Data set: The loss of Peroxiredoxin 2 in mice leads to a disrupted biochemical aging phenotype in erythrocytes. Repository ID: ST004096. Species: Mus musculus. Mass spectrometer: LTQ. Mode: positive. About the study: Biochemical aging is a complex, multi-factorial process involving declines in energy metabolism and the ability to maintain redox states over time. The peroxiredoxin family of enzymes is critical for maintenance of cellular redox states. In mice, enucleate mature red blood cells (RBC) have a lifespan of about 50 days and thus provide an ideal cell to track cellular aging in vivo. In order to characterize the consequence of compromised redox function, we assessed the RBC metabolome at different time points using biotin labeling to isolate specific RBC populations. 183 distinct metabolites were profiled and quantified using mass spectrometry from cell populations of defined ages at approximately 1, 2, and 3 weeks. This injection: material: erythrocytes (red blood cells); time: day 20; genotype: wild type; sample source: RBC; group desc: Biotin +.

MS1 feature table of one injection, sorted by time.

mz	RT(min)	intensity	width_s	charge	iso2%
475.5	6.16	1.3e4	5	-	-
878.5	6.16	1.1e4	4	-	-
595.5	6.16	1.1e4	4	-	-
748.5	6.17	4.5e4	6	-	-
413.3	6.17	4.2e4	6	-	-
384.3	6.17	3.7e4	12	-	-
390.4	6.17	3.7e4	9	-	-
334.1	6.17	3.0e4	6	-	-
297.2	6.17	2.8e4	12	-	-
449.3	6.17	2.6e4	3	-	-
841.6	6.17	2.5e4	4	-	-
357.0	6.17	2.3e4	4	-	-
848.7	6.17	2.1e4	6	-	-
872.2	6.17	1.9e4	5	-	-
541.5	6.17	1.6e4	6	-	-
590.3	6.17	1.3e4	4	-	-
713.5	6.17	1.1e4	2	-	-
400.5	6.17	4.9e4	3	-	-
332.0	6.17	3.3e4	2	-	-
313.3	6.17	3.2e4	9	-	-
189.0	6.17	2.9e4	15	-	-
300.1	6.17	2.8e4	23	-	-
585.1	6.17	2.5e4	4	-	-
710.3	6.17	2.5e4	3	-	-
414.3	6.17	2.1e4	7	-	-
342.9	6.17	1.7e4	3	-	-
537.1	6.17	1.3e4	6	-	-
919.4	6.17	9.0e3	4	-	-
501.6	6.17	8.3e3	4	-	-
604.8	6.18	3.2e4	3	-	-
301.2	6.18	3.1e4	6	-	-
755.8	6.18	2.9e4	6	-	-
700.7	6.18	2.6e4	5	-	-
550.0	6.18	2.5e4	4	-	-
510.4	6.18	2.3e4	9	-	-
429.2	6.18	2.3e4	9	-	-
292.2	6.18	2.1e4	4	-	-
237.1	6.18	1.8e4	8	-	-
496.0	6.18	1.5e4	4	-	-
430.1	6.18	1.4e4	3	-	-
304.7	6.19	5.9e4	6	-	-
804.9	6.19	5.0e4	4	-	-
831.7	6.19	4.9e4	4	-	-
362.1	6.19	4.4e4	17	-	-
749.5	6.19	4.3e4	5	1	-
766.3	6.19	3.7e4	6	-	-
549.3	6.19	3.6e4	3	-	-
458.2	6.19	3.2e4	5	-	-
270.5	6.19	3.0e4	5	-	-
269.2	6.19	2.5e4	10	-	-
534.2	6.19	2.4e4	7	-	-
560.7	6.19	2.3e4	3	-	-
315.1	6.19	2.1e4	15	-	-
797.3	6.19	2.0e4	2	-	-
504.2	6.19	2.0e4	10	-	-
523.4	6.19	1.9e4	3	-	-
849.6	6.19	1.6e4	2	-	-
244.1	6.19	1.5e4	7	-	-
327.7	6.19	1.5e4	3	-	-
628.5	6.19	1.4e4	3	-	-
159.2	6.19	1.3e4	9	-	-
689.5	6.19	5.8e4	3	-	-
306.3	6.19	4.6e4	5	-	-
725.3	6.19	3.8e4	6	-	-
528.2	6.19	3.8e4	9	-	-
319.0	6.19	3.4e4	6	-	-
280.1	6.19	3.1e4	14	-	-
364.6	6.19	2.7e4	2	-	-
739.7	6.19	2.7e4	3	-	-
841.2	6.19	2.3e4	5	-	-
572.4	6.19	2.2e4	6	-	-
773.5	6.19	2.2e4	4	-	-
221.0	6.19	2.2e4	6	-	-
824.1	6.19	2.1e4	2	-	-
415.3	6.19	2.1e4	7	-	-
381.4	6.19	2.0e4	7	-	-
253.2	6.19	2.0e4	14	-	-
386.4	6.19	1.9e4	10	-	-
379.3	6.19	1.8e4	9	-	-
654.3	6.19	1.8e4	2	-	-
499.5	6.19	1.4e4	4	-	-
357.3	6.19	1.4e4	10	-	-
492.1	6.19	1.2e4	6	-	-
339.3	6.20	4.4e4	2	-	-
439.2	6.20	3.0e4	7	-	-
837.2	6.20	2.7e4	2	-	-
542.3	6.20	1.9e4	8	-	-
529.7	6.20	1.8e4	5	-	-
522.3	6.20	1.6e4	2	-	-
488.5	6.20	1.5e4	4	-	-
787.5	6.20	1.5e4	4	-	-
894.5	6.20	1.4e4	3	-	-
762.3	6.20	1.2e4	2	-	-
348.2	6.20	1.2e4	9	-	-
789.5	6.20	1.2e4	2	-	-
505.4	6.21	5.6e4	2	-	-
406.5	6.21	4.5e4	4	-	-
323.3	6.21	4.2e4	8	-	-
756.6	6.21	3.8e4	2	1	-
738.0	6.21	2.2e4	7	-	-
376.2	6.21	2.1e4	11	-	-
552.2	6.21	1.9e4	4	1	-
518.5	6.21	1.6e4	2	-	-
719.0	6.21	1.6e4	4	-	-
665.6	6.21	1.5e4	2	-	-
365.6	6.21	1.3e4	5	-	-
137.1	6.21	8.8e3	3	-	-
796.6	6.21	3.7e4	6	-	-
298.2	6.21	3.5e4	4	-	-
797.7	6.21	3.5e4	2	1	-
832.7	6.21	3.3e4	5	-	-
257.1	6.21	2.8e4	21	-	-
308.1	6.21	2.6e4	15	-	-
268.2	6.21	2.6e4	15	-	-
289.1	6.21	2.5e4	6	-	-
544.2	6.21	2.4e4	3	-	-
509.4	6.21	2.2e4	7	-	-
866.0	6.21	2.0e4	3	-	-
890.3	6.21	2.0e4	5	-	-
266.2	6.21	1.6e4	7	-	-
885.6	6.21	1.4e4	3	-	-
892.0	6.21	1.2e4	6	-	-
671.4	6.21	1.2e4	6	-	-
389.3	6.21	1.2e4	5	-	-
834.9	6.22	5.8e4	4	-	-
224.0	6.22	4.7e4	21	-	-
690.4	6.22	3.6e4	5	-	-
192.0	6.22	2.9e4	11	-	-
608.0	6.22	2.5e4	9	-	-
322.0	6.22	2.3e4	7	-	-
311.2	6.22	2.1e4	13	-	-
499.2	6.22	2.1e4	8	-	-
416.2	6.22	1.9e4	19	-	-
342.3	6.22	1.8e4	4	-	-
585.8	6.22	1.8e4	2	-	-
250.2	6.22	1.7e4	7	-	-
512.2	6.22	1.7e4	7	-	-
846.5	6.22	1.5e4	7	-	-
897.2	6.22	1.4e4	2	-	-
901.6	6.22	1.3e4	2	-	-
913.5	6.22	1.2e4	4	-	-
906.5	6.22	9.5e3	4	-	-
982.2	6.22	9.0e3	3	-	-
294.1	6.23	3.2e4	5	-	-
318.1	6.23	2.9e4	11	-	-
233.4	6.23	2.7e4	4	-	-
388.2	6.23	2.5e4	11	-	-
328.1	6.23	2.5e4	2	-	-
868.2	6.23	2.5e4	8	1	-
346.2	6.23	2.4e4	7	-	-
236.1	6.23	2.4e4	27	-	-
848.2	6.23	2.4e4	4	-	-
470.2	6.23	2.3e4	11	-	-
864.1	6.23	2.3e4	6	-	-
495.4	6.23	2.0e4	3	-	-
444.2	6.23	1.9e4	11	-	-
254.1	6.23	1.9e4	21	-	-
506.1	6.23	1.6e4	4	-	-
466.4	6.23	1.6e4	8	-	-
482.3	6.23	1.5e4	7	-	-
252.1	6.23	1.5e4	14	-	-
904.6	6.23	1.4e4	3	-	-
948.5	6.23	1.2e4	3	-	-
611.1	6.23	1.2e4	4	-	-
824.6	6.23	3.8e4	7	-	-
449.3	6.23	3.3e4	4	-	-
335.1	6.23	2.8e4	12	-	-
445.3	6.23	2.8e4	11	-	-
868.6	6.23	2.7e4	5	-	-
334.3	6.23	2.5e4	3	-	-
548.3	6.23	2.3e4	8	-	-
457.2	6.23	2.2e4	10	-	-
531.2	6.23	2.2e4	5	-	-
844.1	6.23	2.0e4	4	-	-
372.3	6.23	1.8e4	15	-	-
600.2	6.23	1.6e4	4	-	-
276.1	6.23	1.1e4	3	-	-
669.5	6.23	1.0e4	4	-	-
474.3	6.23	1.0e4	3	-	-
432.4	6.24	6.1e4	4	-	-
227.0	6.24	3.3e4	7	-	-
519.3	6.24	3.0e4	7	-	-
850.1	6.24	3.0e4	4	-	-
529.2	6.24	2.7e4	4	-	-
861.7	6.24	2.4e4	6	1	-
273.1	6.24	2.4e4	4	-	-
778.4	6.24	2.3e4	5	-	-
848.7	6.24	2.3e4	2	-	-
362.8	6.24	2.1e4	3	-	-
405.3	6.24	2.1e4	5	-	-
532.4	6.24	2.0e4	3	-	-
459.3	6.24	1.7e4	4	-	-
422.3	6.25	6.1e4	6	-	-
468.1	6.25	4.8e4	3	1	-
336.6	6.25	4.0e4	4	-	-
651.4	6.25	3.3e4	4	-	-
873.6	6.25	3.1e4	3	-	-
833.1	6.25	3.1e4	2	-	-
867.4	6.25	3.0e4	4	-	-
284.2	6.25	3.0e4	4	-	-
520.3	6.25	2.9e4	3	-	-
754.5	6.25	2.6e4	3	-	-
741.0	6.25	2.6e4	1	-	-
875.0	6.25	2.4e4	5	-	-
461.4	6.25	2.2e4	3	-	-
865.2	6.25	2.0e4	4	-	-
532.9	6.25	1.9e4	7	-	-
747.2	6.25	1.8e4	4	-	-
663.4	6.25	1.6e4	4	-	-
443.3	6.25	1.5e4	4	-	-
847.2	6.25	1.5e4	6	-	-
634.1	6.25	1.3e4	3	-	-
840.9	6.25	9.7e3	4	-	-
918.4	6.25	9.1e3	3	-	-
234.1	6.25	6.2e4	27	-	-
304.1	6.25	5.6e4	13	-	-
827.6	6.25	5.4e4	7	-	-
503.2	6.25	3.6e4	6	-	-
824.1	6.25	3.3e4	2	-	-
850.4	6.25	2.9e4	10	-	-
438.6	6.25	2.9e4	5	-	-
872.4	6.25	2.8e4	5	-	-
310.1	6.25	2.6e4	2	-	-
448.3	6.25	2.4e4	4	-	-
778.7	6.25	2.4e4	2	-	-
446.3	6.25	2.1e4	9	-	-
748.2	6.25	1.9e4	4	-	-
452.0	6.25	1.9e4	5	-	-
719.6	6.25	1.9e4	7	-	-
903.5	6.25	1.8e4	3	-	-
610.1	6.25	1.7e4	7	-	-
430.2	6.25	1.7e4	3	-	-
373.3	6.25	1.4e4	4	-	-
714.3	6.25	1.3e4	6	-	-
437.1	6.26	6.2e4	3	-	-
179.1	6.26	5.7e4	13	-	-
377.3	6.26	3.3e4	9	-	-
772.5	6.26	2.7e4	3	-	-
530.2	6.26	2.6e4	5	-	-
689.9	6.26	2.6e4	3	-	-
779.5	6.26	2.2e4	3	-	-
871.5	6.26	2.1e4	4	-	-
378.3	6.26	2.0e4	6	-	-
760.7	6.26	2.0e4	3	-	-
551.8	6.26	2.0e4	2	-	-
403.3	6.26	2.0e4	8	-	-
838.2	6.26	1.9e4	4	-	-
837.2	6.26	1.8e4	4	-	-
873.0	6.26	1.8e4	7	-	-
275.0	6.26	1.6e4	15	-	-
886.2	6.26	1.4e4	4	-	-
914.2	6.26	1.4e4	5	-	-
802.1	6.26	1.4e4	4	-	-
532.0	6.26	1.4e4	7	-	-
609.4	6.26	1.2e4	7	-	-
782.5	6.26	1.0e4	4	-	-
708.1	6.26	1.0e4	3	-	-
851.2	6.27	4.8e4	3	-	-
318.6	6.27	3.9e4	4	-	-
412.9	6.27	3.4e4	8	-	-
874.2	6.27	3.4e4	4	-	-
222.3	6.27	3.2e4	8	-	-
702.2	6.27	3.1e4	2	-	-
100.2	6.27	3.1e4	21	-	-
720.1	6.27	3.0e4	8	-	-
866.4	6.27	2.9e4	4	-	-
286.1	6.27	2.6e4	15	-	-
464.1	6.27	2.5e4	11	-	-
238.4	6.27	1.7e4	2	-	-
480.3	6.27	1.6e4	5	-	-
838.7	6.27	1.4e4	3	-	-
465.0	6.27	1.3e4	5	-	-
598.8	6.27	1.3e4	4	-	-
843.6	6.27	1.2e4	3	-	-
496.3	6.27	1.2e4	2	-	-
365.2	6.27	9.3e3	6	-	-
450.1	6.27	5.2e4	4	-	-
650.3	6.27	4.8e4	4	-	-
328.6	6.27	4.8e4	3	-	-
442.4	6.27	3.8e4	5	-	-
835.1	6.27	3.1e4	2	-	-
331.8	6.27	2.7e4	7	-	-
768.2	6.27	2.6e4	2	-	-
750.4	6.27	2.6e4	3	1	-
533.3	6.27	2.3e4	7	-	-
406.1	6.27	2.2e4	2	-	-
264.1	6.27	2.2e4	2	-	-
568.4	6.27	2.1e4	3	-	-
344.0	6.27	2.0e4	2	-	-
467.3	6.27	1.9e4	2	-	-
221.1	6.27	1.9e4	3	-	-
293.1	6.27	1.7e4	17	-	-
524.2	6.27	1.6e4	4	-	-
374.2	6.27	1.6e4	13	-	-
160.3	6.27	1.5e4	4	-	-
596.3	6.27	1.3e4	1	-	-
475.3	6.27	1.3e4	3	-	-
664.4	6.27	1.1e4	2	-	-
836.2	6.28	3.7e4	6	-	-
320.7	6.28	2.6e4	3	-	-
225.1	6.28	2.6e4	30	-	-
584.2	6.28	2.6e4	10	-	-
814.3	6.28	2.1e4	1	-	-
310.3	6.28	1.9e4	2	-	-
541.1	6.28	1.8e4	2	-	-
341.2	6.28	1.6e4	8	-	-
881.4	6.28	1.2e4	4	-	-
570.2	6.28	1.1e4	3	-	-
614.4	6.28	1.0e4	3	-	-
624.2	6.28	9.5e3	3	-	-
103.2	6.29	2.7e4	33	-	-
476.0	6.29	2.4e4	2	-	-
303.8	6.29	2.2e4	4	-	-
200.1	6.29	5.9e4	27	-	-
804.7	6.29	4.2e4	2	-	-
805.8	6.29	4.0e4	6	-	-
235.1	6.29	2.6e4	13	-	-
847.7	6.29	1.8e4	5	-	-
333.9	6.29	1.6e4	2	-	-
455.0	6.29	1.5e4	6	-	-
546.1	6.30	3.4e4	6	1	-
328.2	6.30	2.5e4	3	-	-
406.5	6.30	1.9e4	4	-	-
271.1	6.31	2.7e4	14	-	-
247.1	6.31	2.6e4	6	-	-
415.1	6.31	9.6e3	2	-	-
494.6	6.31	8.0e3	1	-	-
229.1	6.31	4.9e4	5	-	-
244.1	6.31	2.0e4	16	-	-
372.6	6.31	1.4e4	3	-	-
578.0	6.31	9.8e3	2	-	-
296.1	6.32	2.4e4	16	-	-
502.3	6.32	9.7e3	6	-	-
243.1	6.33	2.6e4	11	-	-
288.1	6.33	2.4e4	14	-	-
290.1	6.33	2.2e4	10	-	-
158.2	6.33	2.0e4	20	-	-
274.1	6.33	1.9e4	23	-	-
265.2	6.33	1.5e4	4	-	-
276.1	6.33	1.5e4	15	-	-
122.3	6.33	1.0e4	3	-	-
361.1	6.33	9.9e3	6	-	-
342.1	6.33	9.5e3	6	-	-
446.0	6.33	9.2e3	2	-	-
174.1	6.34	5.9e4	6	-	-
214.1	6.34	2.5e4	20	-	-
272.1	6.34	2.2e4	12	-	-
340.3	6.34	2.2e4	15	-	-
316.1	6.34	2.1e4	12	-	-
287.1	6.34	1.9e4	13	-	-
262.0	6.34	1.8e4	20	-	-
387.4	6.34	1.3e4	4	-	-
374.8	6.34	8.5e3	2	-	-
233.1	6.34	2.7e4	15	-	-
415.4	6.34	2.0e4	2	-	-
258.1	6.34	2.0e4	6	-	-
216.1	6.34	1.9e4	15	-	-
319.9	6.34	1.8e4	6	-	-
226.1	6.34	1.8e4	10	-	-
261.0	6.34	1.6e4	17	-	-
363.9	6.34	1.5e4	3	-	-
377.2	6.34	1.3e4	3	-	-
806.9	6.34	1.3e4	5	1	-
381.3	6.34	1.2e4	10	-	-
378.2	6.34	8.0e3	5	-	-
545.7	6.34	7.3e3	2	-	-
278.2	6.35	4.5e4	9	-	-
323.3	6.35	3.9e4	8	-	-
230.1	6.35	2.5e4	7	-	-
231.1	6.35	2.5e4	13	-	-
241.1	6.35	2.4e4	5	-	-
239.1	6.35	2.4e4	15	-	-
352.1	6.35	1.1e4	5	-	-
255.1	6.35	3.5e4	26	-	-
188.1	6.35	2.5e4	13	-	-
281.1	6.35	2.4e4	9	-	-
368.4	6.35	2.1e4	27	-	-
332.3	6.35	1.4e4	4	-	-
142.2	6.35	1.2e4	19	-	-
306.2	6.35	1.1e4	3	-	-
519.1	6.35	7.2e3	2	-	-
282.1	6.36	2.0e4	5	-	-
270.1	6.36	2.0e4	11	-	-
468.9	6.36	1.7e4	8	-	-
125.2	6.36	1.3e4	17	-	-
333.1	6.36	1.2e4	4	-	-
469.9	6.36	9.4e3	2	-	-
245.1	6.37	3.4e4	13	-	-
207.1	6.37	3.0e4	11	-	-
319.1	6.37	1.5e4	6	-	-
321.1	6.37	1.3e4	4	-	-
518.0	6.37	7.9e3	3	-	-
256.2	6.37	3.2e4	14	-	-
299.1	6.37	3.2e4	12	-	-
805.4	6.37	2.9e4	4	1	-
409.2	6.37	2.5e4	10	-	-
453.3	6.37	1.3e4	4	-	-
349.1	6.37	8.7e3	2	-	-
364.8	6.37	7.1e3	3	-	-
463.4	6.37	6.0e3	5	-	-
